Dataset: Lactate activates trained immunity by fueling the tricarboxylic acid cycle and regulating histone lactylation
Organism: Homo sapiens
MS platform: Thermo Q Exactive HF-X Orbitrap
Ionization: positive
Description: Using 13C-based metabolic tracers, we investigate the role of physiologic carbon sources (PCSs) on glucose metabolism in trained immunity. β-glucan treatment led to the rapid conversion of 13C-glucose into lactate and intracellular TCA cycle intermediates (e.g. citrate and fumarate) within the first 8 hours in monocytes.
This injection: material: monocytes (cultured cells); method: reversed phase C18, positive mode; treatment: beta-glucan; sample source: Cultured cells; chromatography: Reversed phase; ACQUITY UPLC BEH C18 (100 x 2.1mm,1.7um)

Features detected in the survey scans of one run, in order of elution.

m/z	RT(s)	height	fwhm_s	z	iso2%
667.0695	43	1.2e5	4	-	-
735.0575	43	4.9e4	6	-	-
798.1101	43	3.0e4	4	-	-
760.1533	43	2.3e4	4	-	-
646.8983	43	2.3e4	6	-	-
681.0042	43	1.7e4	4	-	-
644.0270	43	1.4e4	4	-	-
656.0261	43	1.3e4	5	-	-
662.8724	44	2.6e4	6	-	-
642.9678	44	1.4e4	3	-	-
683.0903	44	1.3e4	2	-	-
722.8931	44	7.0e3	8	-	-
685.8933	47	6.2e3	6	-	-
667.0823	51	4.3e4	7	1	3
668.9559	57	1.0e4	8	1	-
695.8950	58	1.9e4	8	1	9
719.1032	58	3.6e4	4	1	6
744.0814	58	3.2e4	5	1	6
685.9340	58	1.3e4	6	1	-
733.1192	58	7.7e3	4	1	21
910.1401	58	6.3e3	5	1	-
696.1159	59	4.4e4	5	-	-
694.0549	59	2.9e4	8	1	-
791.1242	59	1.1e4	3	1	-
1042.1027	59	1.0e4	4	1	-
712.1105	59	1.7e5	3	1	6
664.1153	59	3.8e4	3	1	8
945.9645	59	3.4e4	4	1	10
719.0819	59	2.6e4	3	1	7
776.0817	59	2.4e4	4	1	7
723.5555	59	2.1e4	2	2	-
735.0474	59	2.0e4	3	1	16
973.0021	59	1.5e4	4	1	13
750.0090	59	1.2e4	3	-	-
667.9699	59	1.1e4	3	1	-
822.1148	59	9.5e3	3	1	-
950.1613	59	9.1e3	4	1	-
655.0266	59	9.0e3	4	1	-
673.0896	59	8.7e3	4	-	-
917.0114	59	6.6e3	4	-	-
